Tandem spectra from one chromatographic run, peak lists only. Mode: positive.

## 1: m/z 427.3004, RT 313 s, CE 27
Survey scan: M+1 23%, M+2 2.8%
427.300, 100 | 324.324, 1

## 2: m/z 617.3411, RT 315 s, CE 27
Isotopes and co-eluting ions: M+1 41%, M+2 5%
617.341, 100 | 614.659, 5 | 576.880, 5 | 569.690, 5 | 496.389, 6 |
464.122, 5 | 461.955, 5 | 427.898, 5 | 407.797, 6 | 338.859, 5 |
307.140, 5 | 298.861, 5 | 150.090, 5 | 113.136, 5 | 107.077, 6 |
87.044, 6

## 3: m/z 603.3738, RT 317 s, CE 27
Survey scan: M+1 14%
603.373, 68 | 543.401, 4 | 543.353, 100 | 542.349, 8 | 541.348, 8 |
484.728, 3 | 406.483, 4 | 360.316, 4 | 262.921, 3 | 205.056, 6 |
204.054, 18 | 203.051, 33 | 157.103, 4 | 132.877, 3 | 111.864, 4

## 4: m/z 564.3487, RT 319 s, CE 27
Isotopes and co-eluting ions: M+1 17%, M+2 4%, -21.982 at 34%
564.348, 100 | 546.338, 2 | 490.275, 1 | 434.286, 2

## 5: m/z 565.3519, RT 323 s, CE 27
565.349, 100 | 547.336, 2 | 435.284, 1 | 401.228, 1

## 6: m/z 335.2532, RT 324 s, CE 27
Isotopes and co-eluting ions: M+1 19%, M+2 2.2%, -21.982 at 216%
335.253, 100 | 323.980, 4 | 117.054, 4 | 84.080, 10

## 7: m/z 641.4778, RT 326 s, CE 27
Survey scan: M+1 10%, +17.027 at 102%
435.748, 41 | 330.355, 38 | 293.209, 70 | 288.109, 44 | 279.231, 41 |
278.218, 55 | 277.214, 51 | 263.113, 42 | 253.922, 38 | 226.950, 44 |
189.111, 62 | 139.111, 69 | 135.116, 55 | 133.100, 42 | 125.095, 100 |
121.100, 45 | 99.080, 65 | 97.100, 48 | 95.085, 82 | 93.069, 46 |
82.073, 40 | 81.069, 76

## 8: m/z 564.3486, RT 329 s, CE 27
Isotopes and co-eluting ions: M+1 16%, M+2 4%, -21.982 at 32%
564.348, 100 | 546.338, 2 | 434.286, 2

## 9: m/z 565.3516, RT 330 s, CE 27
565.350, 100 | 547.338, 2 | 501.390, 1 | 435.282, 1 | 406.285, 1 |
406.253, 1 | 406.216, 1 | 406.125, 1 | 401.227, 4 | 376.433, 1 |
297.700, 1 | 136.973, 1 | 107.078, 1 | 79.059, 1

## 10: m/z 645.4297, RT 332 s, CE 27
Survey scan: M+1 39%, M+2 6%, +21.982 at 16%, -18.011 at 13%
645.427, 26 | 558.149, 3 | 545.339, 2 | 351.212, 5 | 335.217, 8 |
334.208, 4 | 333.201, 24 | 317.207, 6 | 277.215, 5 | 263.124, 100 |
250.116, 4 | 247.129, 6 | 232.907, 3 | 221.113, 28 | 195.098, 14 |
191.103, 19 | 179.142, 2 | 164.919, 5 | 133.085, 5 | 95.085, 3 |
89.059, 10 | 87.043, 3

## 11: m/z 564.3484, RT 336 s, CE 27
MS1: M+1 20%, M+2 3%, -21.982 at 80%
564.348, 100 | 546.338, 2 | 445.123, 1 | 434.287, 2 | 407.413, 1 |
388.425, 1 | 265.192, 1 | 238.147, 1 | 164.919, 1 | 133.085, 1 |
101.034, 1 | 89.059, 2

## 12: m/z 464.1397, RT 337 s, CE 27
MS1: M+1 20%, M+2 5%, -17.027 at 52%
431.084, 19 | 418.178, 1 | 408.297, 1 | 361.059, 1 | 361.023, 100 |
360.026, 18 | 359.026, 19 | 344.992, 4 | 343.013, 17 | 342.015, 3 |
341.015, 3 | 225.058, 2 | 225.041, 2 | 223.062, 2 | 169.051, 3 |
167.054, 8 | 151.041, 4 | 149.044, 11 | 93.121, 1 | 93.054, 1 |
91.057, 14 | 89.059, 1

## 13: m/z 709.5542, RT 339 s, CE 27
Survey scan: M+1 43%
624.334, 1 | 466.726, 2 | 379.279, 86 | 379.254, 2 | 353.263, 100 |
353.238, 3 | 318.895, 1 | 289.995, 1 | 240.145, 1

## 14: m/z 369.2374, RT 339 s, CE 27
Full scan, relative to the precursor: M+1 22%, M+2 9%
352.355, 65 | 255.312, 33 | 200.071, 28 | 194.241, 33 | 161.131, 29 |
159.116, 47 | 148.865, 32 | 148.857, 48 | 148.846, 100 | 148.835, 57 |
148.824, 52 | 147.116, 43 | 139.095, 30 | 131.086, 33 | 124.863, 28 |
107.085, 40 | 81.070, 35

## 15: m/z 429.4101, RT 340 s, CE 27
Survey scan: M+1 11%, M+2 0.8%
429.410, 100 | 370.301, 2 | 338.340, 1 | 268.271, 1 | 256.233, 36 |
255.230, 24 | 219.213, 1 | 218.210, 1 | 201.203, 29 | 200.200, 35 |
102.091, 1 | 95.085, 1 | 88.075, 1 | 86.031, 2 | 85.028, 8

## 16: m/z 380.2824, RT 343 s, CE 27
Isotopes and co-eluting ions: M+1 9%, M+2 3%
380.283, 100 | 374.752, 8 | 327.686, 8 | 281.153, 9 | 206.026, 8 |
195.121, 20 | 137.056, 8 | 133.085, 8 | 118.085, 22 | 112.895, 8 |
100.075, 12 | 90.976, 10 | 89.059, 26 | 82.989, 8 | 75.957, 8

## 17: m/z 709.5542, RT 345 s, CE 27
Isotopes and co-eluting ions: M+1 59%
606.873, 2 | 544.754, 2 | 379.279, 86 | 379.251, 5 | 353.264, 100 |
210.819, 2 | 184.072, 2 | 160.123, 2 | 148.099, 2 | 102.037, 2

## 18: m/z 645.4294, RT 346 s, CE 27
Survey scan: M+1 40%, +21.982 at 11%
645.422, 12 | 627.461, 3 | 607.709, 2 | 351.213, 3 | 337.271, 2 |
335.217, 8 | 334.209, 5 | 333.201, 28 | 317.207, 5 | 277.215, 4 |
275.195, 3 | 263.123, 100 | 249.108, 2 | 221.113, 48 | 207.098, 4 |
195.098, 15 | 191.103, 20 | 177.111, 2 | 165.050, 4 | 149.093, 3 |
133.085, 8 | 89.059, 7

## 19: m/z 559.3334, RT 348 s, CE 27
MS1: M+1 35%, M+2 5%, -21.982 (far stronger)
559.336, 2 | 499.312, 100 | 481.301, 13 | 477.330, 30 | 467.463, 1 |
459.321, 3 | 407.453, 1 | 407.363, 2 | 160.808, 1 | 155.936, 1 |
104.992, 6 | 104.093, 1 | 90.062, 1

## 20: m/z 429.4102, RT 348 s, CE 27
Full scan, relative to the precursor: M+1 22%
429.410, 100 | 381.804, 1 | 370.301, 3 | 359.024, 2 | 338.339, 2 |
298.323, 1 | 259.022, 1 | 256.233, 36 | 255.230, 25 | 219.213, 2 |
218.210, 2 | 201.203, 31 | 200.199, 38 | 197.164, 1 | 167.814, 1 |
166.085, 1 | 98.852, 1 | 95.085, 1 | 95.000, 1 | 88.075, 1 |
86.031, 3 | 85.028, 14

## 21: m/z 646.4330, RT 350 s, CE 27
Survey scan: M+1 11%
646.427, 20 | 406.111, 3 | 336.220, 7 | 335.215, 9 | 334.205, 19 |
333.201, 20 | 318.211, 6 | 264.127, 60 | 263.123, 100 | 222.117, 21 |
221.113, 54 | 196.101, 6 | 195.098, 20 | 192.106, 9 | 191.103, 24 |
180.111, 3 | 165.051, 3 | 149.092, 4 | 133.085, 5 | 107.059, 3 |
89.859, 3 | 89.059, 5

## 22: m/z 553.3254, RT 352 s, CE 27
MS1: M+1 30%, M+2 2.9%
553.325, 100 | 493.363, 41 | 371.338, 26 | 315.718, 23 | 203.849, 26 |
190.132, 21 | 184.073, 25 | 164.919, 44 | 162.915, 23 | 142.938, 42 |
106.927, 25 | 104.041, 25 | 77.878, 22

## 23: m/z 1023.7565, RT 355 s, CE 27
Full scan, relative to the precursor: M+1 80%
775.783, 1 | 523.372, 88 | 523.334, 1 | 463.351, 100 | 418.796, 1 |
407.073, 1 | 325.327, 1 | 300.074, 1 | 146.877, 1 | 92.054, 1

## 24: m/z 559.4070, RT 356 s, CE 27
531.614, 2 | 499.312, 100 | 481.301, 14 | 477.330, 26 | 459.320, 3 |
454.517, 2 | 434.097, 2 | 334.052, 3 | 330.003, 2 | 151.182, 3 |
125.990, 2 | 104.991, 9 | 87.990, 2

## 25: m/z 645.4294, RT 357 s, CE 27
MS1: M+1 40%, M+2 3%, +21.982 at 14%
645.425, 11 | 351.211, 2 | 335.217, 11 | 334.208, 5 | 333.201, 25 |
317.206, 4 | 315.191, 1 | 277.139, 1 | 275.196, 2 | 263.123, 100 |
235.129, 1 | 221.113, 44 | 208.105, 3 | 207.097, 2 | 195.098, 16 |
191.103, 20 | 180.111, 4 | 165.051, 5 | 149.093, 2 | 133.085, 3 |
89.059, 4 | 87.043, 2

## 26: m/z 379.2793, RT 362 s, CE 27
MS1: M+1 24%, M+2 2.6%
379.279, 100 | 373.652, 2 | 319.192, 4 | 255.208, 2 | 241.193, 3 |
217.194, 2 | 187.148, 2 | 173.131, 3 | 163.147, 2 | 159.116, 2 |
153.090, 3 | 149.131, 4 | 135.116, 3 | 133.100, 3 | 123.116, 2 |
121.100, 3 | 109.100, 5 | 107.869, 2 | 97.922, 2 | 95.085, 5 |
89.059, 3 | 81.069, 3

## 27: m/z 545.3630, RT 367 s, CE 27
486.264, 9 | 384.022, 2 | 347.663, 2 | 231.158, 4 | 214.150, 5 |
213.147, 11 | 172.104, 2 | 171.100, 7 | 154.093, 7 | 153.090, 14 |
149.095, 3 | 147.079, 5 | 146.981, 3 | 134.104, 46 | 133.100, 100 |
127.074, 9 | 123.080, 3 | 111.080, 3 | 98.877, 3 | 91.054, 3 |
83.017, 2 | 81.069, 3

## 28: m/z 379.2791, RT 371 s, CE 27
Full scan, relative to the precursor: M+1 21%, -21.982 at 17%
379.279, 100 | 296.106, 6 | 189.162, 6 | 182.941, 6 | 174.827, 6 |
133.100, 6 | 107.085, 7 | 95.085, 9 | 90.976, 5 | 89.059, 8

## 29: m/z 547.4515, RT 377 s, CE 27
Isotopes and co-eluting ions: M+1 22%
488.282, 100 | 481.224, 52 | 415.682, 57 | 405.728, 54 | 405.662, 62 |
394.808, 58 | 376.760, 62 | 347.296, 59 | 297.058, 48 | 149.132, 47 |
147.116, 97 | 146.981, 51 | 133.100, 86 | 123.116, 58 | 107.085, 61 |
104.106, 68 | 95.085, 74 | 93.069, 69 | 83.947, 49 | 81.069, 54

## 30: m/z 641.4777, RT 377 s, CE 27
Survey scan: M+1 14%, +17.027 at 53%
436.373, 37 | 278.218, 100 | 277.215, 71 | 223.131, 49 | 189.111, 53 |
177.126, 37 | 163.111, 39 | 155.105, 42 | 151.111, 46 | 139.111, 53 |
135.116, 46 | 133.100, 65 | 125.095, 91 | 121.100, 39 | 109.100, 92 |
107.085, 64 | 97.100, 82 | 95.085, 58 | 95.049, 42 | 93.069, 78 |
83.085, 41 | 81.069, 99

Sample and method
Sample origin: Helicoverpa armigera
MS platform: Thermo Fusion Tribrid Orbitrap
Time: mid response (12-24 h)
Method: positive mode
Treatment: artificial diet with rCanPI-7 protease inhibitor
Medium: artificial diet
Material: whole larvae
This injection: sample source: Mid
Study: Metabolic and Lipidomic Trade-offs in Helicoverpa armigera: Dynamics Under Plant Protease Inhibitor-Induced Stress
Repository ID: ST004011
